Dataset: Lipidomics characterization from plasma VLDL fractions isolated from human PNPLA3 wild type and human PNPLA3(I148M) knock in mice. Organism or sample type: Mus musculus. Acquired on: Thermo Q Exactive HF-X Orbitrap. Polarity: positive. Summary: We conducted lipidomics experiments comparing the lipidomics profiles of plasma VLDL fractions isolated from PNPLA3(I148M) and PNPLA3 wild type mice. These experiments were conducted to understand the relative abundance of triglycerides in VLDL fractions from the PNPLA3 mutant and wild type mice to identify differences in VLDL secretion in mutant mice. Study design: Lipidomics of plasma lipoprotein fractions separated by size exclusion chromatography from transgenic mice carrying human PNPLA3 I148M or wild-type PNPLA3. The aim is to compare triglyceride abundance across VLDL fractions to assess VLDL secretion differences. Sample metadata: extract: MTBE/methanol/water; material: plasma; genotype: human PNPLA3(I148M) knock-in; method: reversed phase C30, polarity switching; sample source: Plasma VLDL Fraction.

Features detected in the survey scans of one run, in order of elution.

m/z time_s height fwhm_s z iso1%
542.4259 1271 2.6e5 17 - -
411.3512 1272 4.9e5 427 - -
299.1825 1272 4.2e5 481 - -
229.1993 1272 3.9e5 133 - -
364.3421 1272 3.7e5 129 - -
267.2179 1272 3.4e5 144 - -
289.1618 1272 2.5e5 23 - -
362.1509 1273 4.2e5 537 - -
549.4862 1273 3.7e5 9 - -
350.2981 1274 5.0e5 14 - -
827.7111 1274 4.7e5 7 - -
393.3203 1274 4.6e5 348 - -
215.1753 1274 4.1e5 8 - -
257.1244 1275 5.2e5 37 - -
224.8397 1275 5.0e5 7 - -
409.2546 1275 4.1e5 21 - -
970.8565 1275 4.0e5 5 - -
703.6562 1275 2.8e5 5 - -
304.2494 1276 5.3e5 249 - -
363.3103 1276 5.2e5 14 - -
546.2854 1276 4.4e5 13 - -
679.6357 1276 3.8e5 7 - -
219.0859 1276 3.4e5 8 - -
993.7826 1278 4.6e5 5 - -
212.4446 1278 4.1e5 5 - -
505.5099 1278 3.6e5 3 - -
248.1353 1278 2.8e5 49 - -
212.4388 1279 5.1e5 4 - -
786.6822 1279 5.1e5 25 - -
717.6141 1279 3.5e5 8 - -
408.3320 1279 3.1e5 13 - -
269.1720 1279 3.0e5 22 - -
869.7002 1279 5.3e5 4 1 53
393.3326 1279 3.8e5 14 - -
244.1657 1280 3.6e5 242 - -
549.5366 1280 2.3e5 8 - -
246.1203 1281 2.1e5 5 - -
332.1490 1281 2.0e5 14 - -
921.7321 1282 3.3e5 6 - -
341.1115 1282 1.6e5 13 - -
205.0748 1283 2.0e5 14 - -
369.3512 1284 5.2e5 7 - -
390.2981 1284 2.1e5 14 - -
659.6048 1284 1.9e5 12 - -
367.3363 1284 1.8e5 5 - -
430.3644 1284 1.8e5 14 - -
294.9387 1284 1.6e5 14 - -
437.1937 1285 2.1e5 13 - -
955.8421 1285 2.0e5 6 - -
240.1706 1285 2.0e5 13 - -
669.6293 1285 1.8e5 13 - -
589.6036 1285 1.6e5 10 - -
337.1045 1286 4.7e5 85 - -
215.1254 1286 4.4e5 60 - -
685.4363 1286 3.5e5 15 - -
1007.8632 1286 3.1e5 19 - -
1021.8586 1286 3.1e5 6 1 83
934.8277 1286 2.7e5 5 - -
726.6118 1286 2.3e5 15 - -
600.4687 1286 2.2e5 35 - -
705.5904 1286 2.1e5 12 - -
214.1802 1286 1.9e5 13 - -
372.2803 1286 1.7e5 11 - -
615.4879 1286 1.5e5 8 - -
719.6505 1287 1.6e5 9 - -
222.1348 1287 1.4e5 7 - -
841.7266 1287 4.9e5 6 1 55
739.5731 1287 3.2e5 21 1 48
907.8089 1287 2.5e5 5 - -
799.6503 1287 1.9e5 6 - -
227.0703 1287 1.8e5 15 - -
311.1829 1287 1.7e5 7 - -
329.1934 1287 1.7e5 14 - -
261.1961 1287 1.6e5 6 - -
938.8181 1288 3.9e5 8 1 62
1003.8507 1288 3.7e5 5 - -
1002.8497 1288 3.3e5 5 - -
917.8323 1288 2.0e5 5 - -
933.7781 1288 1.6e5 3 - -
252.1450 1288 1.3e5 10 - -
709.6133 1289 4.0e5 17 - -
207.0853 1289 3.4e5 84 - -
268.1760 1289 1.9e5 10 - -
265.2024 1289 1.9e5 15 - -
210.0985 1289 1.4e5 8 - -
929.7580 1290 4.7e5 6 1 65
959.8403 1290 4.5e5 6 1 72
815.7126 1290 3.3e5 7 - -
995.8403 1290 2.3e5 5 - -
551.2410 1290 2.2e5 14 - -
291.2538 1290 1.9e5 15 - -
210.0851 1290 1.8e5 9 - -
452.3585 1290 1.6e5 9 - -
425.2873 1290 1.6e5 9 - -
321.2644 1290 1.6e5 8 - -
272.1855 1290 1.3e5 5 - -
299.1097 1291 4.0e5 58 - -
341.2662 1291 3.2e5 23 - -
266.1727 1291 2.7e5 17 - -
301.1623 1291 1.8e5 18 - -
